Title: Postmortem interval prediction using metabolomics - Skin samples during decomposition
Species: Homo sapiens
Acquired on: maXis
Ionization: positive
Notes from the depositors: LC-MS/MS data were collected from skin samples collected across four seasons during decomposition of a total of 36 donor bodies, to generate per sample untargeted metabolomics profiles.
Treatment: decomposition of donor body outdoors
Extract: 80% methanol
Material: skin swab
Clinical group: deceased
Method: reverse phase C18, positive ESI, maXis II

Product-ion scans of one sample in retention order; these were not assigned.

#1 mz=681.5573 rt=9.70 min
681.5615 = 999,
679.5096 = 72,
525.3792 = 22,
499.7826 = 28,
401.2294 = 31,
367.1304 = 30,
366.1356 = 38,
365.1360 = 244,
338.1057 = 26,
337.1063 = 96,
333.2075 = 27,
309.2756 = 27,
307.2631 = 30,
246.0026 = 25

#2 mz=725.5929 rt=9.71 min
725.5865 = 999,
723.5970 = 67,
723.5555 = 49,
723.4733 = 32,
722.4464 = 43,
469.2913 = 36,
401.2331 = 27,
311.8645 = 35,
301.6975 = 27,
283.2520 = 31,
279.1107 = 29,
267.2007 = 27,
227.2091 = 27,
117.0737 = 35

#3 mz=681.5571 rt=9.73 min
679.5509 = 367,
679.4987 = 313,
678.5712 = 360,
501.3829 = 381,
399.2041 = 428,
365.1317 = 999,
365.0909 = 979,
338.0957 = 652,
337.1134 = 761,
337.0859 = 558,
325.2621 = 320,
284.2621 = 523,
251.7290 = 333,
227.1932 = 571

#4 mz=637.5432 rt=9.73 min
635.5413 = 393,
635.4332 = 999,
634.4956 = 495,
600.4760 = 404,
565.3720 = 504,
353.1922 = 555,
337.0898 = 504,
309.2742 = 525,
295.1745 = 525,
284.2520 = 626,
280.2633 = 434,
255.1603 = 565,
253.1781 = 666,
197.1049 = 545

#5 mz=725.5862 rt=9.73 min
723.5406 = 999,
723.4698 = 448,
693.6681 = 474,
601.4062 = 388,
562.9397 = 336,
407.3877 = 379,
397.3595 = 517,
311.1996 = 517,
274.2062 = 525,
243.1937 = 577,
231.1970 = 577,
228.2148 = 500,
173.1345 = 439,
115.1061 = 414

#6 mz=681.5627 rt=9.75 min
681.5649 = 999,
679.5714 = 41,
679.5018 = 90,
679.4669 = 84,
621.4103 = 37,
437.0306 = 38,
366.1482 = 95,
365.1354 = 304,
338.1054 = 86,
337.1159 = 71,
337.0842 = 96,
315.2729 = 38,
285.2216 = 37,
215.1713 = 51

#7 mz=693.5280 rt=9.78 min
693.5221 = 999,
691.3978 = 36,
662.2111 = 36,
652.4523 = 36,
423.3572 = 51,
412.2769 = 52,
411.2683 = 316,
385.2408 = 55,
369.2198 = 79,
355.2246 = 36,
353.1249 = 41,
228.1005 = 45,
191.8759 = 37,
175.1260 = 54

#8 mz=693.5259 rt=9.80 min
693.5305 = 999,
653.4458 = 26,
652.4804 = 48,
651.4894 = 27,
412.2774 = 70,
411.2758 = 117,
381.2965 = 34,
369.2231 = 74,
355.1457 = 27,
353.2288 = 31,
250.1476 = 31,
243.2046 = 37,
237.1710 = 26,
227.2016 = 58

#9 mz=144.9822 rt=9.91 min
144.9807 = 526,
131.9534 = 79,
123.9612 = 76,
122.9716 = 87,
121.9666 = 999,
121.9218 = 69,
104.9363 = 59,
103.9548 = 152,
103.9300 = 70

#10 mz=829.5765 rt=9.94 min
829.5730 = 999,
827.6111 = 36,
826.8967 = 41,
819.2720 = 44,
622.8481 = 45,
529.1010 = 47,
434.0229 = 61,
376.1667 = 55,
306.8668 = 49,
275.1869 = 38,
273.0528 = 50,
239.2330 = 34,
237.8829 = 46,
189.1118 = 48

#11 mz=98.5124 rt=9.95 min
96.0118 = 647,
89.0039 = 543,
88.0056 = 983,
87.0054 = 999

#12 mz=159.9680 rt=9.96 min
159.9673 = 999,
155.9838 = 155,
149.9824 = 161,
149.9498 = 161,
148.9538 = 303,
147.9583 = 161,
147.9144 = 138,
144.9408 = 168,
141.9487 = 172,
140.9379 = 135,
119.9795 = 289,
118.9468 = 168,
117.9608 = 168,
113.9664 = 205
